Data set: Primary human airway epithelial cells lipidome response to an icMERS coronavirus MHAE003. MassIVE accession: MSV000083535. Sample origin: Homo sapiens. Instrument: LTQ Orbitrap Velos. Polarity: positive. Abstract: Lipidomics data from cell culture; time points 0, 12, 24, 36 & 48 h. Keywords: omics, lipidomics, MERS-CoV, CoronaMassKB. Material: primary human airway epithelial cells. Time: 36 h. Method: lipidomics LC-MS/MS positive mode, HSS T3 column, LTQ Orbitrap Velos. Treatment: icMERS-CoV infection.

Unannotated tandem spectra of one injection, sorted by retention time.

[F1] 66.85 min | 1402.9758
{551.7637, 60} {696.4717, 59} {755.6968, 56} {800.1792, 81} {968.0739, 70} {1121.9828, 64} {1188.6401, 86} {1291.7146, 77} {1292.3420, 100} {1314.3198, 86} {1329.3906, 70} {1369.5233, 76} {1385.4747, 54} {1386.2780, 52}

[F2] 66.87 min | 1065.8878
{433.4747, 6} {456.5075, 4} {473.5453, 9} {487.5668, 4} {488.5744, 4} {504.6861, 2} {505.5809, 53} {533.6876, 2} {561.7697, 22} {702.8092, 3} {825.9401, 6} {994.1068, 14} {1017.1763, 4} {1034.1763, 100}

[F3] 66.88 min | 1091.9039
{433.4517, 5} {456.4821, 4} {473.5019, 9} {487.5350, 8} {488.5127, 6} {505.5147, 50} {587.7283, 24} {728.7704, 4} {825.9934, 6} {1020.2258, 14} {1043.1707, 5} {1060.1646, 100}

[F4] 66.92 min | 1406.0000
{760.5090, 20} {801.7784, 24} {803.8248, 29} {854.1445, 19} {888.0117, 16} {978.3470, 20} {997.4875, 24} {998.2572, 22} {1105.0245, 17} {1108.5897, 16} {1370.6230, 29} {1374.4476, 17} {1387.3009, 25} {1388.5018, 100}

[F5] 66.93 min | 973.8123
{856.0647, 5} {856.9923, 7} {871.7706, 5} {879.9225, 5} {897.4119, 5} {898.1976, 9} {914.0896, 7} {915.1602, 3} {916.0542, 7} {938.4551, 4} {939.2468, 6} {955.2579, 31} {956.1160, 100} {957.0669, 9}

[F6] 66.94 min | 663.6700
{369.6527, 2} {551.5009, 13} {606.3922, 2} {607.5967, 100} {608.4938, 4} {627.9598, 2} {645.0746, 3} {645.9290, 25} {646.9924, 7}

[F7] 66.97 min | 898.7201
{184.1044, 100} {185.1029, 3} {613.6144, 3} {615.6995, 9} {616.7551, 11} {634.8109, 7} {641.7781, 5} {713.8831, 15} {785.3282, 3} {835.6133, 3} {841.0674, 7} {880.0836, 15} {881.0973, 27} {882.0575, 6}

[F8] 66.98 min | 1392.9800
{490.6980, 39} {789.9705, 77} {790.8802, 61} {791.9572, 39} {804.8988, 42} {806.9930, 100} {816.7301, 39} {957.0940, 44} {1153.1726, 50} {1246.5970, 47} {1335.0787, 68} {1345.7275, 61} {1374.5323, 71} {1375.8048, 96}

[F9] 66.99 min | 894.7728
{131.0580, 5} {139.1848, 4} {146.9813, 19} {184.0730, 100} {207.9980, 28} {264.2695, 6} {461.0050, 4} {524.5760, 28} {525.5773, 29} {687.6276, 7} {711.5825, 7} {711.6890, 20} {778.1707, 4} {835.6765, 10}

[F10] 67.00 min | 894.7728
{524.7682, 48} {525.8208, 31} {551.7184, 9} {589.6864, 7} {687.8787, 6} {709.9093, 7} {714.9077, 19} {778.0388, 7} {807.9158, 7} {834.9694, 18} {835.9198, 60} {837.0332, 6} {876.2285, 14} {877.0540, 100}

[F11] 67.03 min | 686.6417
{385.4706, 8} {387.4751, 53} {429.3141, 15} {430.2700, 13} {431.2164, 28} {523.5948, 8} {609.7528, 8} {627.7939, 8} {628.7993, 15} {651.0319, 9} {651.8232, 41} {667.9846, 27} {668.9011, 100} {669.8205, 88}

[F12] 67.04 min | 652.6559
{616.9377, 10} {634.0338, 2} {634.8879, 100} {635.8542, 3}

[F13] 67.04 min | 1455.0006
{575.7437, 19} {576.7427, 29} {577.7411, 29} {604.8057, 29} {605.8007, 22} {849.8021, 27} {850.7635, 70} {851.8379, 86} {852.7867, 63} {877.8127, 22} {878.8141, 57} {879.8037, 100} {880.8308, 56} {881.9169, 19}

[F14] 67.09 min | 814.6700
{184.1384, 22} {364.3828, 57} {364.9958, 4} {390.4482, 10} {392.4693, 100} {629.7805, 13} {796.9419, 37} {798.0754, 2}

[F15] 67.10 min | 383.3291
{135.1057, 3} {157.1866, 9} {159.1917, 3} {175.2115, 5} {187.2158, 3} {211.2578, 3} {215.2315, 5} {243.2240, 4} {247.2345, 15} {271.3394, 5} {327.3393, 8} {341.3933, 3} {365.4383, 100} {366.3669, 7}

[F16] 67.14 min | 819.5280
{184.1868, 39} {185.1670, 12} {322.0755, 64} {349.3766, 11} {464.7896, 9} {632.9688, 8} {633.8257, 21} {634.7853, 100} {699.8877, 11} {721.8545, 14} {800.4916, 9} {801.1022, 35} {802.0994, 56} {802.7635, 59}

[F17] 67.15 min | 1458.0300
{576.8607, 28} {577.7200, 30} {837.7372, 31} {849.7227, 33} {851.8052, 45} {852.7206, 100} {853.8325, 65} {879.8901, 36} {880.9755, 51} {881.8568, 70} {882.9227, 42} {892.8750, 27} {897.0009, 30} {1440.6958, 51}

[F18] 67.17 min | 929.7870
{614.8130, 7} {748.9723, 26} {749.9452, 10} {799.9114, 9} {869.1565, 10} {870.0875, 16} {871.0525, 16} {872.0607, 19} {894.2411, 15} {895.1196, 20} {897.2661, 9} {911.1034, 59} {912.1287, 100} {913.1221, 16}

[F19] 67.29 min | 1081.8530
{496.6042, 15} {506.7008, 16} {507.5752, 21} {519.7051, 19} {520.6249, 32} {521.6196, 14} {549.4703, 15} {603.9287, 24} {781.8971, 18} {1049.3770, 67} {1050.2648, 100} {1063.3538, 39} {1064.3173, 76} {1065.2014, 28}

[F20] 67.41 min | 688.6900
{319.3633, 3} {465.6634, 2} {657.9591, 15} {658.9432, 6} {669.9254, 100} {670.9075, 44}

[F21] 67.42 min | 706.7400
{184.1500, 21} {580.6201, 3} {592.8480, 2} {647.0156, 3} {660.9824, 2} {670.9662, 3} {671.9445, 2} {688.0481, 9} {688.9152, 100} {689.9026, 19}

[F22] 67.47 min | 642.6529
{293.3379, 7} {511.8850, 3} {524.8044, 31} {525.8102, 100} {526.6207, 4} {539.8705, 3} {584.5582, 3} {586.8231, 4} {624.0034, 8} {624.8991, 17} {625.7452, 6}

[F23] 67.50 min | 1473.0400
{361.9483, 17} {547.7110, 13} {853.7571, 13} {867.7747, 12} {869.0083, 15} {871.7260, 100} {877.7721, 15} {879.7168, 15} {883.6869, 12} {897.7758, 22} {901.8099, 15} {1215.8197, 31} {1218.7689, 34} {1454.9491, 22}

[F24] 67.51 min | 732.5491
{184.1012, 100} {392.3913, 6} {393.4275, 11} {538.7605, 54} {591.8137, 8} {675.9088, 5} {685.9496, 6} {695.9252, 11} {696.9515, 7} {697.9193, 5} {700.0118, 5} {713.9315, 55} {714.9569, 68} {715.9288, 22}

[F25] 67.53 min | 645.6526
{463.6691, 11} {477.6721, 10} {491.7341, 10} {505.7191, 11} {519.7180, 13} {533.8185, 8} {547.7753, 9} {561.7983, 13} {575.8428, 8} {587.7570, 9} {589.8302, 8} {609.8663, 12} {626.9577, 7} {627.8591, 100}

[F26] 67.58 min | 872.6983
{184.1286, 71} {185.0274, 7} {578.8347, 2} {589.8904, 3} {590.7926, 3} {615.8399, 3} {616.7303, 6} {687.8602, 100} {688.7505, 3} {854.1273, 10} {855.0979, 18}

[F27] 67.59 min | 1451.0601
{575.7281, 33} {576.7291, 24} {601.7606, 26} {602.7994, 35} {603.8497, 17} {847.8481, 19} {848.7540, 17} {849.7266, 84} {850.7272, 62} {874.8137, 19} {875.7667, 100} {876.7787, 99} {877.6846, 17} {878.7596, 15}

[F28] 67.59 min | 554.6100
{282.3156, 2} {283.3190, 2} {296.3310, 42} {297.3344, 56} {298.3377, 8} {300.3257, 5} {301.3291, 6} {535.6006, 25} {536.6043, 8} {554.6138, 100}

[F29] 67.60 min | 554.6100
{297.6772, 32} {301.7771, 3} {536.0316, 100} {537.1450, 3}

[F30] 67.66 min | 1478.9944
{95.0853, 5} {109.1010, 4} {121.1007, 3} {135.1168, 3} {176.9919, 3} {256.9582, 11} {265.2520, 10} {274.9687, 100} {575.5029, 4} {601.5186, 5} {602.5203, 5} {603.5333, 68} {604.5364, 6} {877.4941, 5}

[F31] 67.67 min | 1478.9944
{601.7316, 5} {602.7598, 5} {603.7725, 40} {604.7406, 5} {849.7321, 7} {850.7507, 7} {859.7704, 5} {875.7524, 13} {876.9066, 19} {877.7806, 100} {878.7360, 17} {879.7395, 4} {903.8339, 7} {904.8077, 8}

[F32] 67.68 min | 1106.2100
{296.3300, 4} {297.3333, 2} {552.6061, 51} {553.6092, 100} {554.6124, 49}

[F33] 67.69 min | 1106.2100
{552.8424, 50} {553.8134, 100} {554.7861, 50} {555.4469, 3}

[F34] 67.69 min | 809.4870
{340.1302, 82} {436.3152, 14} {502.6918, 4} {624.8564, 6} {626.7773, 4} {684.9546, 5} {749.7998, 28} {750.7775, 35} {753.9109, 14} {765.8668, 5} {773.8750, 4} {790.8638, 21} {792.0433, 74} {792.7095, 100}

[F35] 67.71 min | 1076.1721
{268.2991, 11} {296.3302, 32} {300.3249, 3} {506.5640, 5} {524.5746, 96} {534.5958, 6} {552.6060, 100}

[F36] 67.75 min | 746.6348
{184.1522, 13} {552.8152, 100} {605.7302, 28} {727.9700, 3} {728.9435, 10}

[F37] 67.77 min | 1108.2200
{106.8525, 4} {157.9842, 4} {180.8504, 4} {353.0624, 5} {473.3943, 3} {485.0906, 4} {526.7017, 4} {552.6057, 23} {553.6097, 67} {554.6131, 100} {555.6157, 73} {556.6168, 16} {817.6679, 3} {955.9011, 4}

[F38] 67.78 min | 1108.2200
{552.8846, 14} {553.8561, 66} {554.8496, 100} {555.8374, 70} {556.7999, 18}

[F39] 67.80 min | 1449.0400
{541.6000, 35} {655.8875, 40} {854.5830, 31} {855.7504, 46} {872.7853, 100} {874.7743, 66} {882.8224, 37} {897.1877, 80} {899.9771, 43} {909.1479, 48} {1166.1268, 47} {1260.2183, 40} {1388.9133, 56} {1431.6094, 44}

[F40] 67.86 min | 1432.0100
{578.8211, 25} {581.7961, 16} {797.9008, 23} {828.8245, 14} {836.8052, 22} {844.6659, 17} {851.7887, 43} {852.8521, 37} {853.8555, 100} {854.9055, 39} {977.7091, 15} {1106.6697, 19} {1143.9498, 20} {1414.6709, 58}

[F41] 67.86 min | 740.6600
{469.5745, 86} {521.6892, 16} {522.6818, 70} {523.6515, 100} {524.6835, 7} {525.7177, 6} {549.6721, 8} {550.7032, 39} {551.7137, 68} {578.8268, 15} {579.7473, 33} {721.9767, 10} {722.9580, 26} {723.8878, 53}

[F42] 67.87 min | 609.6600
{149.0440, 22} {221.0839, 24} {285.0087, 43} {296.3302, 92} {297.3344, 30} {299.0629, 18} {300.3254, 100} {301.3287, 35} {352.3923, 73} {353.3973, 33} {355.0688, 38} {563.5938, 18} {590.6602, 39} {591.6090, 19}

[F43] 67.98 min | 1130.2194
{501.6643, 10} {527.5641, 6} {543.6819, 8} {552.8448, 98} {554.0299, 5} {554.8915, 4} {569.7892, 6} {576.8695, 4} {577.9077, 12} {578.8649, 100} {579.8836, 6} {1070.3641, 3} {1112.4037, 8} {1130.2218, 8}

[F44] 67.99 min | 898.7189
{184.1417, 100} {476.5802, 9} {504.6795, 3} {613.8539, 6} {614.8738, 7} {615.8463, 17} {616.8029, 8} {634.7942, 5} {641.7303, 4} {713.8722, 19} {838.9178, 4} {880.1034, 42} {881.1237, 42} {881.8646, 5}

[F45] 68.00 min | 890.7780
{571.7005, 17} {573.7372, 9} {575.7911, 13} {577.7559, 40} {589.7603, 7} {591.7061, 94} {603.7441, 22} {617.6990, 45} {619.6801, 22} {803.8483, 7} {856.0244, 23} {872.1210, 7} {873.1321, 21} {874.0197, 100}

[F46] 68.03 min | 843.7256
{184.1938, 100} {523.7289, 7} {524.6465, 8} {552.7119, 2} {587.6720, 2} {657.7924, 5} {658.8378, 51} {702.9949, 2} {784.0140, 5} {786.0862, 2} {825.3765, 10} {826.0824, 53} {827.0168, 6}

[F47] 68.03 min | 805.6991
{100.0965, 5} {116.8412, 5} {142.1223, 6} {151.1676, 4} {184.0728, 100} {185.0761, 8} {280.0790, 5} {371.1738, 5} {452.4822, 4} {497.1495, 5} {552.2148, 4}

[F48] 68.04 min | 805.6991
{184.1109, 12} {521.7517, 9} {606.7673, 7} {664.7185, 9} {681.9907, 11} {745.6255, 12} {746.6515, 9} {747.8422, 16} {749.8950, 10} {762.8912, 7} {770.3986, 9} {787.9203, 100} {789.0388, 21} {790.0521, 10}

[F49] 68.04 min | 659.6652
{267.2867, 7} {281.3106, 8} {323.3964, 7} {351.4244, 10} {393.4494, 8} {435.5036, 10} {449.5109, 9} {491.6867, 9} {589.8093, 7} {601.8442, 9} {603.8142, 9} {623.8334, 10} {640.9164, 7} {641.8351, 100}

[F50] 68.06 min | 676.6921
{364.4325, 6} {616.8726, 4} {618.8334, 4} {620.9503, 4} {640.8935, 6} {641.8622, 11} {643.9994, 6} {644.9022, 7} {645.9144, 6} {646.9113, 8} {648.9718, 6} {657.9442, 45} {658.9042, 100} {659.8864, 55}

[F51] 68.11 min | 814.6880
{184.1056, 80} {494.5900, 24} {496.5932, 28} {520.6050, 20} {544.6603, 17} {545.6536, 34} {546.6212, 73} {547.6583, 19} {548.7301, 33} {572.6776, 20} {574.7112, 22} {630.8497, 16} {798.0365, 52} {798.9242, 100}

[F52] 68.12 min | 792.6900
{492.5958, 15} {495.5931, 44} {519.6836, 25} {520.6526, 94} {521.6290, 99} {547.6840, 26} {548.6638, 59} {549.6672, 78} {574.6990, 22} {575.7041, 45} {577.7253, 16} {607.7556, 22} {775.0500, 14} {775.9346, 100}

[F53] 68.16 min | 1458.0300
{577.8706, 23} {578.7312, 53} {579.7762, 38} {580.9128, 24} {604.6978, 51} {607.6437, 33} {852.8049, 82} {853.8043, 100} {854.7574, 33} {867.7678, 26} {879.8295, 87} {880.9052, 67} {1397.7014, 27} {1440.6849, 42}

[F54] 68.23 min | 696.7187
{380.7318, 6} {440.6711, 12} {579.8716, 10} {583.8443, 9} {632.0295, 6} {633.9266, 9} {638.9120, 7} {639.8575, 6} {653.5210, 7} {661.1038, 8} {662.1293, 14} {677.9567, 28} {678.9579, 100} {679.9019, 26}

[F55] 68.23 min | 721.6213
{95.0854, 3} {97.1010, 3} {109.1003, 3} {123.1162, 3} {184.0728, 100} {185.0765, 10} {217.1215, 4} {343.0533, 9} {469.1941, 19} {595.3350, 24} {702.7127, 5} {703.7142, 7}

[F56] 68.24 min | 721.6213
{184.1323, 20} {469.4669, 9} {595.5845, 100} {596.7078, 5} {623.9558, 6} {660.9124, 6} {663.8479, 6} {664.9348, 6} {665.8335, 5} {684.9695, 5} {685.9843, 6} {702.9657, 62} {704.0248, 68} {704.9519, 16}

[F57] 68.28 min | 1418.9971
{648.8706, 31} {770.9211, 33} {788.7980, 31} {818.2729, 42} {826.5455, 50} {843.9150, 33} {844.8723, 51} {854.7233, 58} {858.0557, 40} {871.3115, 54} {1289.2841, 41} {1375.7225, 59} {1400.7643, 100} {1401.6517, 56}

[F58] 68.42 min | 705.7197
{184.1680, 14} {366.4498, 4} {579.6121, 9} {617.9374, 4} {645.2855, 4} {645.9126, 6} {646.8738, 4} {647.9913, 8} {670.0047, 11} {670.9885, 5} {674.0706, 4} {686.9692, 36} {687.9863, 100} {689.0043, 17}

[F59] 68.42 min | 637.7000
{97.1011, 2} {296.3308, 1} {324.3623, 2} {340.3513, 1} {352.3946, 3} {353.3984, 1} {380.4208, 2} {535.5988, 1} {581.2408, 2} {581.6026, 4} {595.6555, 1} {618.6915, 3} {619.6535, 13} {637.7072, 100}

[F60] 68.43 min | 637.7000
{577.7285, 9} {581.2504, 8} {581.8755, 16} {590.8828, 4} {591.8394, 4} {595.9278, 5} {601.7539, 4} {602.8165, 21} {606.0038, 4} {607.8317, 5} {609.8432, 9} {618.9145, 22} {619.8636, 100} {620.7682, 41}
